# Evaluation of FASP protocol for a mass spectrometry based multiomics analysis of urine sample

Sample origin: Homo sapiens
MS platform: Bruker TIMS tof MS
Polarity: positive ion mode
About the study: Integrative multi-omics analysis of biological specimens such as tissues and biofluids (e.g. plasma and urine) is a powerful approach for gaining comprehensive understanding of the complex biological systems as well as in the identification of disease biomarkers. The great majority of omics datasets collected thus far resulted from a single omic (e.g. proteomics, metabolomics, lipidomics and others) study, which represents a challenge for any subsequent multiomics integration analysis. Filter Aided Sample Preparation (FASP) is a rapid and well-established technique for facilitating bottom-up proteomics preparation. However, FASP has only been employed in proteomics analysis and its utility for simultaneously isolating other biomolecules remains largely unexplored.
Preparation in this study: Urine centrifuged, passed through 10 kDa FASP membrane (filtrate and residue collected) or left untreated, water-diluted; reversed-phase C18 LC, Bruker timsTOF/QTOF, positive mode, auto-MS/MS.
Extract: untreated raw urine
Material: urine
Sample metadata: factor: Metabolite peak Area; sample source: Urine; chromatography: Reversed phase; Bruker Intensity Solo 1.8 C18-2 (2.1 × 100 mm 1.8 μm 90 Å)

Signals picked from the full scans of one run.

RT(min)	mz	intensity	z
5.29	175.084	2.3e3	-
5.29	492.176	2.3e3	-
5.30	412.158	4.6e3	1
5.30	447.107	4.1e3	1
5.30	182.042	2.6e3	-
5.30	125.021	2.1e3	-
5.31	231.130	7.3e3	-
5.31	200.052	3.8e3	-
5.31	328.218	3.4e3	-
5.31	268.161	2.6e3	-
5.31	168.062	2.4e3	-
5.31	369.123	2.2e3	-
5.31	436.222	2.0e3	-
5.31	315.186	2.0e3	-
5.32	308.081	2.4e3	-
5.32	213.120	2.4e3	-
5.32	346.217	1.7e3	-
5.33	112.049	6.9e3	-
5.33	84.080	5.8e3	-
5.33	126.089	2.8e3	-
5.33	57.033	2.0e3	-
5.33	718.826	2.0e3	1
5.33	226.067	1.7e3	-
5.34	232.581	7.3e3	-
5.34	221.089	5.4e3	1
5.34	144.100	2.7e3	-
5.34	257.109	2.2e3	-
5.34	71.048	2.2e3	-
5.34	241.115	2.1e3	-
5.34	243.130	1.9e3	-
5.36	223.104	5.6e3	1
5.36	261.140	3.4e3	1
5.36	720.330	3.2e3	2
5.36	472.174	2.5e3	1
5.36	490.130	2.0e3	1
5.36	371.223	1.8e3	-
5.37	348.124	7.2e3	1
5.37	283.123	2.6e3	-
5.37	362.150	1.7e3	-
5.38	274.161	7.3e3	1
5.38	319.124	2.8e3	1
5.38	298.081	2.0e3	-
5.39	143.031	7.7e3	1
5.39	334.181	7.6e3	1
5.39	311.119	4.8e3	-
5.39	226.104	4.7e3	-
5.39	314.155	3.3e3	-
5.39	359.093	2.8e3	1
5.39	276.175	1.9e3	-
5.39	247.070	1.8e3	-
5.40	319.061	7.8e3	1
5.40	330.077	5.4e3	1
5.40	243.051	4.6e3	1
5.40	341.043	3.6e3	-
5.40	179.054	2.3e3	-
5.40	162.019	2.2e3	-
5.40	114.064	1.8e3	-
5.41	278.065	3.3e3	-
5.41	160.094	3.2e3	-
5.41	265.069	2.5e3	-
5.41	360.124	2.4e3	-
5.41	113.058	2.4e3	-
5.41	304.160	2.2e3	-
5.41	180.062	1.9e3	-
5.42	154.048	9.1e3	-
5.42	326.082	6.5e3	-
5.42	182.077	5.1e3	-
5.42	196.094	3.9e3	-
5.42	238.104	3.2e3	-
5.42	347.092	2.3e3	1
5.42	369.074	2.2e3	-
5.42	273.055	2.1e3	-
5.42	294.096	1.7e3	-
5.43	267.130	6.1e3	1
5.43	311.069	4.0e3	1
5.43	395.139	3.5e3	-
5.43	151.121	3.3e3	-
5.43	609.769	3.1e3	2
5.43	357.171	2.8e3	-
5.43	217.101	2.3e3	-
5.43	253.125	1.8e3	-
5.43	100.074	1.8e3	-
5.44	178.087	6.3e3	-
5.44	249.081	6.1e3	-
5.44	116.069	5.2e3	-
5.44	304.146	5.1e3	1
5.44	209.089	5.0e3	1
5.44	436.223	3.9e3	-
5.44	368.092	2.6e3	-
5.44	270.189	2.2e3	-
5.44	188.068	1.8e3	-
5.45	316.171	5.8e3	1
5.45	132.063	5.2e3	-
5.45	409.202	4.8e3	1
5.45	263.099	4.1e3	1
5.45	453.191	3.0e3	-
5.45	200.068	2.9e3	-
5.45	242.662	2.9e3	2
5.45	247.106	2.6e3	-
5.45	207.110	2.4e3	-
5.46	393.163	5.9e3	1
5.46	114.053	2.3e3	-
5.46	84.043	2.2e3	-
5.47	307.160	5.3e3	1
5.47	386.139	5.0e3	1
5.47	432.164	3.3e3	1
5.47	210.109	3.1e3	-
5.47	474.184	2.6e3	-
5.47	538.218	1.8e3	-
5.48	623.244	6.2e3	1
5.48	322.127	5.5e3	1
5.48	214.031	5.5e3	1
5.48	171.063	4.5e3	-
5.48	334.107	4.2e3	-
5.48	225.084	2.7e3	-
5.48	559.209	2.7e3	1
5.48	260.055	2.5e3	-
5.48	169.069	2.2e3	-
5.48	311.156	2.0e3	-
5.48	83.048	1.9e3	-
5.48	314.087	1.8e3	-
5.49	707.564	4.5e3	2
5.49	153.052	4.3e3	-
5.49	707.314	3.6e3	2
5.49	107.047	3.3e3	-
5.49	445.175	3.2e3	1
5.49	292.081	3.0e3	1
5.49	657.270	1.8e3	2
5.50	168.027	5.0e3	-
5.50	332.165	4.8e3	1
5.50	90.054	4.1e3	-
5.50	231.080	4.1e3	-
5.50	184.094	3.0e3	-
5.50	79.053	2.8e3	-
5.50	139.000	5.9e3	1
5.50	426.142	1.9e3	-
5.51	129.052	7.5e3	-
5.51	242.096	7.3e3	-
5.51	326.105	6.1e3	1
5.51	202.104	5.5e3	-
5.51	298.093	3.0e3	-
5.51	356.128	1.8e3	-
5.52	367.058	7.6e3	1
5.52	61.039	7.5e3	-
5.52	196.142	7.4e3	-
5.52	282.140	5.8e3	1
5.52	305.082	4.1e3	-
5.52	220.094	3.8e3	-
5.52	169.047	3.6e3	-
5.52	285.132	2.9e3	-
5.52	306.162	2.5e3	-
5.52	517.178	2.3e3	1
5.52	311.166	1.8e3	-
5.52	692.362	1.7e3	1
5.53	314.155	5.6e3	1
5.53	362.104	3.7e3	1
5.53	389.150	3.7e3	1
5.53	339.088	3.3e3	-
5.53	379.080	3.0e3	-
5.53	388.118	2.6e3	-
5.53	304.171	2.0e3	-
5.53	493.222	2.0e3	1
5.53	390.133	1.8e3	-
5.54	437.149	4.4e3	-
5.54	361.112	2.6e3	-
5.54	303.066	2.4e3	-
5.54	297.176	1.9e3	-
5.55	216.083	6.0e3	-
5.55	215.136	4.4e3	-
5.55	286.135	3.0e3	-
5.55	393.199	1.9e3	-
5.55	280.161	1.8e3	-
5.55	225.130	1.7e3	-
5.56	198.073	7.7e3	1
5.56	224.125	5.7e3	-
5.56	234.094	5.6e3	-
5.56	245.059	4.3e3	-
5.56	261.120	4.1e3	-
5.56	318.161	3.6e3	1
5.56	203.115	3.3e3	-
5.56	746.187	2.6e3	1
5.56	212.089	2.6e3	-
5.56	150.075	2.5e3	-
5.56	283.070	2.3e3	-
5.56	186.089	2.0e3	-
5.56	267.093	2.0e3	-
5.57	213.095	7.9e3	-
5.57	170.078	5.3e3	-
5.57	437.204	2.3e3	-
5.57	55.017	2.3e3	-
5.57	210.157	1.9e3	-
5.57	250.067	1.8e3	-
5.57	254.098	1.8e3	-
5.58	310.171	4.7e3	-
5.58	243.130	4.4e3	-
5.58	235.077	4.1e3	-
5.58	235.104	3.7e3	-
5.58	248.110	3.3e3	-
5.58	272.121	3.3e3	1
5.58	292.150	3.0e3	-
5.58	377.023	2.5e3	-
5.58	319.131	2.4e3	-
5.58	334.102	2.0e3	-
5.59	67.028	6.7e3	-
5.59	376.166	6.6e3	-
5.59	315.186	5.3e3	1
5.59	163.059	4.6e3	-
5.59	42.033	4.5e3	-
5.59	370.108	4.3e3	1
5.59	124.037	4.2e3	-
5.59	459.100	3.7e3	1
5.59	83.059	3.5e3	-
5.59	269.146	3.4e3	-
5.59	363.035	3.1e3	-
5.59	195.110	3.0e3	-
5.59	224.099	2.4e3	-
5.59	251.135	2.2e3	-
5.59	137.080	2.0e3	-
5.59	310.135	1.8e3	-
5.59	318.113	1.8e3	-
5.59	278.101	1.8e3	-
5.59	440.149	1.8e3	-
5.60	361.166	4.7e3	1
5.60	244.151	2.5e3	-
5.60	171.045	2.2e3	-
5.60	56.049	2.2e3	-
5.60	283.162	2.1e3	-
5.60	434.137	1.9e3	-
5.60	263.135	1.8e3	-
5.61	165.136	4.9e3	-
5.61	285.123	4.8e3	-
5.61	110.070	4.6e3	-
5.61	290.155	3.3e3	-
5.61	53.013	2.8e3	-
5.61	231.167	2.6e3	-
5.61	230.045	2.2e3	-
5.61	583.192	2.1e3	-
5.62	192.099	7.3e3	1
5.62	84.080	6.2e3	-
5.62	551.226	5.5e3	1
5.62	107.047	4.6e3	-
5.62	412.152	3.8e3	1
5.62	69.044	3.7e3	-
5.62	152.032	3.3e3	-
5.62	84.043	3.1e3	-
5.62	82.064	2.9e3	-
5.62	53.001	2.4e3	-
5.62	80.048	2.3e3	-
5.62	62.059	2.2e3	-
5.62	423.192	1.9e3	-
5.62	132.078	1.9e3	-
5.62	117.055	1.9e3	-
5.62	118.063	1.8e3	-
5.63	263.098	8.7e3	-
5.63	314.087	7.9e3	1
5.63	259.198	5.9e3	1
5.63	535.232	4.7e3	1
5.63	236.088	4.1e3	-
5.63	241.115	3.3e3	-
5.63	156.074	2.0e3	-
5.63	94.063	1.8e3	-
5.63	146.094	1.8e3	-
5.64	208.130	7.1e3	-
5.64	176.104	5.1e3	-
5.64	206.040	5.1e3	-
5.64	152.068	4.1e3	-
5.64	177.099	3.1e3	-
5.64	158.094	2.9e3	-
5.64	277.113	2.7e3	-
5.64	228.109	2.6e3	-
5.64	295.123	2.5e3	-
5.64	163.120	2.1e3	-
5.64	289.121	1.8e3	-
5.65	129.064	5.5e3	-
5.65	147.074	5.1e3	1
5.65	222.071	2.9e3	-
5.65	496.142	2.4e3	-
5.65	290.191	2.3e3	-
5.65	343.181	1.8e3	-
5.66	226.086	4.2e3	-
5.66	527.227	3.7e3	1
5.66	70.028	3.6e3	-
5.66	328.134	2.5e3	-
5.66	243.166	2.3e3	-
5.66	166.047	2.1e3	-
5.66	269.107	1.9e3	-
5.66	348.171	4.6e3	1
5.66	315.151	3.2e3	-
5.66	459.165	2.4e3	1
5.66	406.154	2.3e3	-
5.66	297.176	2.2e3	-
5.67	229.115	9.3e3	-
5.67	311.156	4.5e3	1
5.67	373.093	4.5e3	-
5.67	299.155	3.4e3	1
5.67	344.140	3.3e3	-
5.67	210.073	2.1e3	-
5.67	526.097	1.8e3	-
5.67	231.057	1.8e3	-
5.68	540.113	6.0e3	1
5.68	292.117	3.2e3	-
5.68	334.156	3.0e3	-
5.68	273.140	2.3e3	-
5.68	330.161	2.3e3	-
5.68	605.210	2.0e3	1
5.68	355.082	1.7e3	-
5.69	356.092	4.4e3	-
5.69	381.073	3.8e3	1
5.69	226.115	3.0e3	-
5.69	551.201	2.9e3	1
5.69	225.120	2.5e3	-
5.69	326.154	1.8e3	-
5.69	231.058	1.8e3	-
5.70	125.105	9.2e3	1
5.70	132.100	5.7e3	-
5.70	294.097	3.4e3	-
5.70	98.058	3.1e3	-
5.70	354.076	2.6e3	-
5.70	332.129	2.2e3	-
5.70	270.075	1.9e3	-
5.71	86.095	9.0e3	-
5.71	250.107	6.3e3	-
5.71	376.118	5.9e3	1
5.71	143.115	5.1e3	-
5.71	183.063	5.0e3	-
5.71	230.008	4.5e3	-
5.71	359.091	3.6e3	1
5.71	409.165	3.2e3	1
5.71	68.048	2.5e3	-
5.71	411.134	2.3e3	1
5.71	60.080	2.2e3	-
5.71	150.053	2.1e3	-
5.71	184.094	2.0e3	-
5.72	69.032	2.8e3	-
5.72	233.081	2.8e3	-
5.72	169.058	2.1e3	-
5.72	176.068	1.9e3	-
5.73	366.133	3.0e3	-
5.73	204.084	2.6e3	-
5.73	288.130	2.1e3	-
5.74	46.064	2.4e3	-
5.74	300.176	1.9e3	1
5.75	352.097	7.6e3	1
5.75	187.141	4.5e3	-
5.75	187.178	3.9e3	-
5.75	330.143	2.6e3	-
5.75	284.018	2.3e3	-
5.75	301.044	2.2e3	-
5.75	454.149	2.0e3	-
5.75	449.167	1.9e3	2
5.75	151.034	1.8e3	-
5.76	224.125	6.5e3	-
5.76	204.157	3.2e3	-
5.76	261.213	2.6e3	-
5.76	178.120	2.0e3	-
5.76	239.137	1.8e3	-
5.77	361.098	7.2e3	1
5.77	288.177	4.8e3	1
5.77	329.112	3.3e3	1
5.77	502.061	2.3e3	-
5.77	387.181	2.1e3	-
5.77	237.156	1.7e3	-
5.78	368.092	4.1e3	-
5.78	368.140	3.7e3	1
5.78	375.182	3.3e3	-
5.78	286.160	2.2e3	-
5.78	359.139	2.2e3	-
5.78	366.114	2.1e3	-
5.78	186.146	1.8e3	-
5.79	816.846	7.7e3	2
5.79	133.084	3.3e3	-
5.79	291.103	3.1e3	-
5.79	278.106	2.9e3	-
5.79	69.044	2.2e3	-
5.79	182.041	1.8e3	-
5.80	505.170	7.6e3	1
5.80	255.094	6.0e3	-
5.80	274.161	5.5e3	1
5.80	393.121	5.4e3	-
5.80	331.095	3.9e3	-
5.80	238.068	3.5e3	-
5.80	136.060	3.4e3	-
5.80	277.075	3.3e3	-
5.80	238.115	3.1e3	-
5.80	627.137	2.8e3	1
5.80	309.113	2.6e3	-
5.80	151.084	2.5e3	-
5.80	42.033	2.3e3	-
5.80	517.195	2.2e3	-
5.80	168.110	2.2e3	-
5.80	115.074	2.0e3	-
5.80	215.088	1.8e3	-
5.81	255.130	9.1e3	-
5.81	126.053	6.1e3	-
5.81	375.206	4.5e3	1
5.81	277.114	3.5e3	-
5.81	357.197	3.2e3	1
5.81	210.121	3.1e3	-
5.81	302.082	2.7e3	-
5.81	234.074	1.8e3	-
